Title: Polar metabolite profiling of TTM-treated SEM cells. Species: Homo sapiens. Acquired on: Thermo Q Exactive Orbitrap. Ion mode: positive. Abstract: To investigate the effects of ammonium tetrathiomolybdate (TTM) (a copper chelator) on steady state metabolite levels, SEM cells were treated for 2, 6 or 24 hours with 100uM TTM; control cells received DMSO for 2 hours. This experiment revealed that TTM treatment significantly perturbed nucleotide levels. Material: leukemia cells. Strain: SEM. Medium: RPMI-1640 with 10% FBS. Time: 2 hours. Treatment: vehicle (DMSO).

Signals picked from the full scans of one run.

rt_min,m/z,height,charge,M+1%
6.66,308.098,1.6e5,-,-
6.66,327.070,1.4e5,-,-
6.66,265.094,1.3e5,-,-
6.68,142.098,8.2e5,-,-
6.68,190.108,6.0e5,-,-
6.68,220.082,6.0e5,-,-
6.68,248.114,5.7e5,-,-
6.68,158.045,5.6e5,-,-
6.68,305.135,4.6e5,-,-
6.68,305.088,4.5e5,-,-
6.68,205.119,3.6e5,-,-
6.68,441.272,2.8e5,-,-
6.68,354.104,2.2e5,-,-
6.68,261.145,2.1e5,-,-
6.68,410.131,1.6e5,-,-
6.68,363.141,1.5e5,-,-
6.68,350.146,1.4e5,-,-
6.68,276.065,1.3e5,-,-
6.68,223.108,1.3e5,-,-
6.68,317.099,1.2e5,-,-
6.70,241.083,6.2e5,-,-
6.70,118.123,5.5e5,-,-
6.70,455.034,4.6e5,-,-
6.70,444.381,4.2e5,-,-
6.70,198.124,3.2e5,-,-
6.70,424.147,3.0e5,-,-
6.70,130.087,2.4e5,-,-
6.70,266.078,2.0e5,-,-
6.70,258.062,1.6e5,-,-
6.70,192.107,1.3e5,-,-
6.70,297.193,1.1e5,-,-
6.70,193.091,1.1e5,-,-
6.70,238.093,1.0e5,-,-
6.72,195.038,8.7e5,-,-
6.72,176.140,3.7e5,-,-
6.72,129.103,3.3e5,-,-
6.72,134.082,3.1e5,-,-
6.72,156.150,2.5e5,-,-
6.72,440.945,1.6e5,-,-
6.72,274.105,1.2e5,-,-
6.74,121.040,7.0e5,-,-
6.74,312.093,2.1e5,-,-
6.74,448.365,1.8e5,-,-
6.74,96.045,1.4e5,-,-
6.76,250.052,2.5e5,-,-
6.76,299.088,2.0e5,-,-
6.76,291.131,1.3e5,-,-
6.76,211.012,1.3e5,-,-
6.76,157.068,1.2e5,-,-
6.76,96.081,1.1e5,-,-
6.76,115.087,1.1e5,-,-
6.78,322.125,5.4e5,-,-
6.78,182.049,1.5e5,-,-
6.78,324.130,1.5e5,-,-
6.78,197.057,1.4e5,-,-
6.80,139.087,8.0e5,-,-
6.80,285.109,7.0e5,-,-
6.80,196.061,5.3e5,-,-
6.80,296.077,1.9e5,-,-
6.80,120.070,1.9e5,-,-
6.80,270.109,1.7e5,-,-
6.80,378.104,1.2e5,-,-
6.82,195.077,4.8e5,-,-
6.82,290.135,2.1e5,-,-
6.82,190.083,2.0e5,-,-
6.82,179.043,2.0e5,-,-
6.82,276.120,1.8e5,-,-
6.83,262.112,2.0e5,-,-
6.83,321.130,1.3e5,-,-
6.83,216.051,1.3e5,-,-
6.85,90.092,6.9e5,-,-
6.85,194.067,3.3e5,-,-
6.85,117.114,2.4e5,-,-
6.85,321.110,1.6e5,-,-
6.85,192.051,1.2e5,-,-
6.87,396.087,3.9e5,-,-
6.87,349.142,2.3e5,-,-
6.87,228.099,2.2e5,-,-
6.87,347.146,1.8e5,-,-
6.87,560.000,1.4e5,-,-
6.87,138.049,1.3e5,-,-
6.87,238.093,1.2e5,-,-
6.87,157.055,1.2e5,-,-
6.89,72.081,8.6e5,-,-
6.89,114.055,8.5e5,-,-
6.89,130.160,7.3e5,-,-
6.89,272.088,6.7e5,-,-
6.89,182.166,6.7e5,-,-
6.89,288.109,5.6e5,-,-
6.89,721.509,3.9e5,1,52
6.89,103.039,3.6e5,-,-
6.89,457.305,3.3e5,-,-
6.89,213.124,3.3e5,-,-
6.89,166.098,2.9e5,-,-
6.89,215.114,2.8e5,-,-
6.89,238.129,2.5e5,-,-
6.89,473.266,2.3e5,-,-
6.89,285.120,2.1e5,-,-
6.89,145.170,1.9e5,-,-
6.89,136.061,1.8e5,-,-
6.89,116.107,1.6e5,-,-
6.89,120.062,1.6e5,-,-
6.89,203.123,1.6e5,-,-
6.89,123.097,1.5e5,-,-
6.89,224.040,1.4e5,-,-
6.89,247.167,1.4e5,-,-
6.89,382.136,1.3e5,-,-
6.89,368.120,1.2e5,-,-
6.89,326.072,1.1e5,-,-
6.89,282.061,1.1e5,-,-
6.91,141.139,5.3e5,-,-
6.91,210.077,3.6e5,-,-
6.91,186.124,1.8e5,-,-
6.91,254.114,1.6e5,-,-
6.91,331.065,1.6e5,-,-
6.91,193.062,1.5e5,-,-
6.91,227.067,1.5e5,-,-
6.91,181.061,1.3e5,-,-
6.91,304.151,1.3e5,-,-
6.91,361.125,1.2e5,-,-
6.93,277.138,6.5e5,-,-
6.93,361.078,1.9e5,-,-
6.93,120.071,1.6e5,-,-
6.93,171.186,1.4e5,-,-
6.93,218.086,1.1e5,-,-
6.97,128.035,5.8e5,-,-
6.97,299.119,5.8e5,-,-
6.97,116.065,2.9e5,-,-
6.97,170.118,2.4e5,-,-
6.97,224.102,2.2e5,-,-
6.97,336.177,2.0e5,-,-
6.97,213.060,1.5e5,-,-
6.97,179.036,1.5e5,-,-
6.97,89.108,1.4e5,-,-
6.99,158.166,3.3e5,-,-
6.99,156.103,3.0e5,-,-
6.99,260.054,1.6e5,-,-
6.99,172.080,1.6e5,-,-
6.99,123.100,1.4e5,-,-
6.99,140.071,1.2e5,-,-
6.99,197.056,1.2e5,-,-
6.99,272.145,1.2e5,-,-
7.01,271.141,2.8e5,-,-
7.01,207.125,1.5e5,-,-
7.01,118.065,1.2e5,-,-
7.01,274.140,8.8e4,-,-
7.03,210.197,5.7e5,-,-
7.03,137.035,4.4e5,-,-
7.03,116.144,1.3e5,-,-
7.05,324.093,1.4e5,-,-
7.05,101.060,1.3e5,-,-
7.07,162.009,2.4e5,-,-
7.07,155.011,1.9e5,-,-
7.07,161.056,1.1e5,-,-
7.08,327.159,4.3e5,-,-
7.08,116.078,2.7e5,-,-
7.08,230.086,2.4e5,-,-
7.08,116.081,1.9e5,-,-
7.08,116.060,1.5e5,-,-
7.10,75.076,8.0e5,-,-
7.10,157.098,2.5e5,-,-
7.10,191.165,1.9e5,-,-
7.10,331.003,1.7e5,-,-
7.10,214.119,9.2e4,-,-
7.12,121.082,6.2e5,-,-
7.12,121.088,1.6e5,-,-
7.12,408.369,1.4e5,-,-
7.12,226.160,1.1e5,-,-
7.14,293.197,1.3e5,-,-
7.14,219.020,1.1e5,-,-
7.16,194.049,1.9e5,-,-
7.16,112.087,1.4e5,-,-
7.16,226.119,1.3e5,-,-
7.16,115.087,1.3e5,-,-
7.18,195.038,4.6e5,-,-
7.18,158.093,4.5e5,-,-
7.18,156.139,2.2e5,-,-
7.18,252.189,1.4e5,-,-
7.18,164.007,1.3e5,-,-
7.18,270.109,9.3e4,-,-
7.20,237.170,2.1e5,-,-
7.20,123.081,1.0e5,-,-
7.22,263.071,2.3e5,-,-
7.22,174.054,1.5e5,-,-
7.24,269.114,9.1e5,1,13
7.24,294.134,2.2e5,-,-
7.24,786.167,2.2e5,-,-
7.24,210.101,1.8e5,-,-
7.24,424.365,1.5e5,-,-
7.26,420.151,1.5e5,-,-
7.26,106.087,1.3e5,-,-
7.28,312.071,1.3e5,-,-
7.28,237.088,1.2e5,-,-
7.28,173.064,1.2e5,-,-
7.30,160.097,1.8e5,-,-
7.30,85.076,1.6e5,-,-
7.30,261.073,1.5e5,-,-
7.30,87.092,1.5e5,-,-
7.30,109.102,1.4e5,-,-
7.30,196.073,1.4e5,-,-
7.32,163.006,4.9e5,-,-
7.32,291.091,3.3e5,-,-
7.32,227.056,1.7e5,-,-
7.32,189.124,1.4e5,-,-
7.32,96.045,1.3e5,-,-
7.32,145.986,1.3e5,-,-
7.32,274.275,1.2e5,-,-
7.32,405.152,1.0e5,-,-
7.33,202.083,2.6e5,-,-
7.33,224.056,1.2e5,-,-
7.35,123.044,6.4e5,-,-
7.35,113.035,4.0e5,-,-
7.35,341.099,3.9e5,-,-
7.37,229.155,4.8e5,-,-
7.37,119.050,4.2e5,-,-
7.37,147.045,4.0e5,-,-
7.37,276.999,3.3e5,-,-
7.37,222.117,2.1e5,-,-
7.37,347.098,1.9e5,-,-
7.37,274.112,1.8e5,-,-
7.37,285.120,1.8e5,-,-
7.37,265.011,1.7e5,-,-
7.37,342.083,1.7e5,-,-
7.37,100.076,1.6e5,-,-
7.37,434.131,1.4e5,-,-
7.37,151.050,1.4e5,-,-
7.39,130.068,6.6e5,-,-
7.39,241.083,5.6e5,-,-
7.39,128.071,5.2e5,-,-
7.39,279.100,4.3e5,-,-
7.39,127.076,4.2e5,-,-
7.39,258.989,3.9e5,-,-
7.39,336.157,3.1e5,-,-
7.39,348.141,2.4e5,-,-
7.39,275.136,2.2e5,-,-
7.39,233.066,1.8e5,-,-
7.39,173.082,1.7e5,-,-
7.41,238.073,5.1e5,-,-
7.41,156.075,4.1e5,-,-
7.41,313.071,2.1e5,-,-
7.41,227.067,2.0e5,-,-
7.41,217.072,1.7e5,-,-
7.41,140.071,1.7e5,-,-
7.43,189.077,2.3e5,-,-
7.43,288.072,1.7e5,-,-
7.43,390.104,1.4e5,-,-
7.45,188.075,7.4e5,-,-
7.45,168.030,5.8e5,-,-
7.45,197.093,4.3e5,-,-
7.45,243.029,3.8e5,-,-
7.45,305.088,3.3e5,-,-
7.45,133.069,2.0e5,-,-
7.45,296.132,1.9e5,-,-
7.45,295.086,1.9e5,-,-
7.45,299.125,1.8e5,-,-
7.45,75.100,1.6e5,-,-
7.45,347.146,1.5e5,-,-
7.45,320.135,1.5e5,-,-
7.45,312.120,1.4e5,-,-
7.47,170.093,7.4e5,-,-
7.47,409.146,4.3e5,-,-
7.47,190.085,3.4e5,-,-
7.47,205.119,2.5e5,-,-
7.47,122.024,2.4e5,-,-
7.47,258.081,1.9e5,-,-
7.47,164.056,1.7e5,-,-
7.47,475.158,1.4e5,-,-
7.49,209.093,4.3e5,-,-
7.49,413.141,3.5e5,-,-
7.49,124.064,3.3e5,-,-
7.49,253.083,2.7e5,-,-
7.49,329.135,2.2e5,-,-
7.49,376.136,1.6e5,-,-
7.49,403.136,1.5e5,-,-
7.49,533.985,1.5e5,-,-
7.49,336.110,1.4e5,-,-
7.49,536.167,1.4e5,-,-
7.49,185.166,1.3e5,-,-
7.49,310.093,1.3e5,-,-
7.51,276.072,5.5e5,-,-
7.51,302.135,2.2e5,-,-
7.51,312.093,1.3e5,-,-
7.51,452.141,1.2e5,-,-
7.53,339.141,4.0e5,-,-
7.53,194.067,3.6e5,-,-
7.53,296.076,1.7e5,-,-
7.53,316.065,1.7e5,-,-
7.53,200.067,1.6e5,-,-
7.55,174.040,5.6e5,-,-
7.55,352.136,2.2e5,-,-
7.55,406.136,2.0e5,-,-
7.55,402.104,1.8e5,-,-
7.55,363.141,1.6e5,-,-
7.55,226.091,1.5e5,-,-
7.55,109.102,1.2e5,-,-
7.57,171.186,1.5e5,-,-
7.57,277.112,1.5e5,-,-
7.58,264.072,1.8e5,-,-
7.58,203.075,1.7e5,-,-
7.60,122.082,6.0e5,-,-
7.60,160.134,4.3e5,-,-
7.60,177.088,4.0e5,-,-
7.60,194.085,3.9e5,-,-
7.60,117.114,2.5e5,-,-
7.60,258.061,1.9e5,-,-
7.62,230.028,5.9e5,-,-
7.62,236.015,5.5e5,-,-
7.62,211.109,4.5e5,-,-
7.62,158.082,3.7e5,-,-
7.62,123.041,2.3e5,-,-
7.62,304.115,1.7e5,-,-
7.62,147.029,1.6e5,-,-
7.62,250.052,1.5e5,-,-
7.62,259.141,1.3e5,-,-
7.64,256.094,1.6e5,-,-
7.64,217.119,1.4e5,-,-
7.66,251.989,1.9e5,-,-
7.66,155.107,1.5e5,-,-
7.68,308.157,2.9e5,-,-
7.68,295.093,1.7e5,-,-
7.68,195.077,1.7e5,-,-
7.68,396.152,1.6e5,-,-
7.68,335.146,1.5e5,-,-
7.68,294.055,1.5e5,-,-
7.68,227.075,1.4e5,-,-
7.70,245.114,9.4e5,-,-
7.70,285.109,8.5e5,-,-
7.70,176.129,6.0e5,-,-
7.70,89.035,3.9e5,-,-
7.70,224.103,2.1e5,-,-
7.70,398.131,2.1e5,-,-
7.70,194.057,1.8e5,-,-
7.70,327.159,1.4e5,-,-
7.70,270.061,1.4e5,-,-
7.72,144.102,5.7e5,-,-
7.72,316.114,4.2e5,-,-
7.72,178.160,4.1e5,-,-
7.72,318.130,4.0e5,-,-
7.72,287.077,3.8e5,-,-
7.72,271.152,3.2e5,-,-
7.72,403.086,2.6e5,-,-
7.72,276.120,1.9e5,-,-
7.72,312.072,1.8e5,-,-
7.72,252.138,1.5e5,-,-
7.72,123.092,1.3e5,-,-
7.74,318.081,4.6e5,-,-
7.74,314.135,3.2e5,-,-
7.74,345.081,2.2e5,-,-
7.74,412.147,1.9e5,-,-
7.74,422.131,1.8e5,-,-
7.74,416.120,1.5e5,-,-
7.74,272.145,1.5e5,-,-
7.74,331.065,1.4e5,-,-
7.74,263.125,1.3e5,-,-
7.76,116.068,3.0e5,-,-
7.78,262.112,3.6e5,-,-
7.78,218.114,3.2e5,-,-
7.78,338.087,1.9e5,-,-
7.78,292.115,1.8e5,-,-
7.78,118.065,1.5e5,-,-
7.80,301.151,2.2e5,-,-
7.81,246.059,6.3e5,-,-
7.81,302.099,3.1e5,-,-
7.81,521.114,3.0e5,-,-
7.81,266.067,2.0e5,-,-
7.81,345.094,2.0e5,-,-
7.81,213.124,1.8e5,-,-
7.81,157.033,1.7e5,-,-
7.81,290.124,1.3e5,-,-
7.83,230.187,6.0e5,-,-
7.83,426.989,4.8e5,-,-
7.83,150.128,4.4e5,-,-
7.83,195.038,2.4e5,-,-
7.83,448.971,1.6e5,-,-
7.83,244.094,1.6e5,-,-
7.83,284.198,1.5e5,-,-
7.85,250.112,4.8e5,-,-
7.85,233.077,1.6e5,-,-
7.87,317.079,3.9e5,-,-
7.87,74.024,2.4e5,-,-
7.87,386.996,2.3e5,-,-
7.87,87.092,1.8e5,-,-
7.89,188.036,2.3e5,-,-
7.89,330.130,1.6e5,-,-
7.91,112.040,8.0e5,-,-
7.91,810.135,4.9e5,-,-
7.91,296.078,2.6e5,-,-
7.91,354.084,2.6e5,-,-
7.91,307.041,2.3e5,-,-
7.91,164.067,1.9e5,-,-
7.91,294.055,1.9e5,-,-
7.91,210.077,1.6e5,-,-
7.93,375.085,5.5e5,-,-
7.93,413.112,4.9e5,-,-
7.93,164.144,3.0e5,-,-
7.93,338.146,1.8e5,-,-
7.93,363.141,1.8e5,-,-
7.93,351.141,1.8e5,-,-
7.93,247.129,1.7e5,-,-
7.93,100.076,1.7e5,-,-
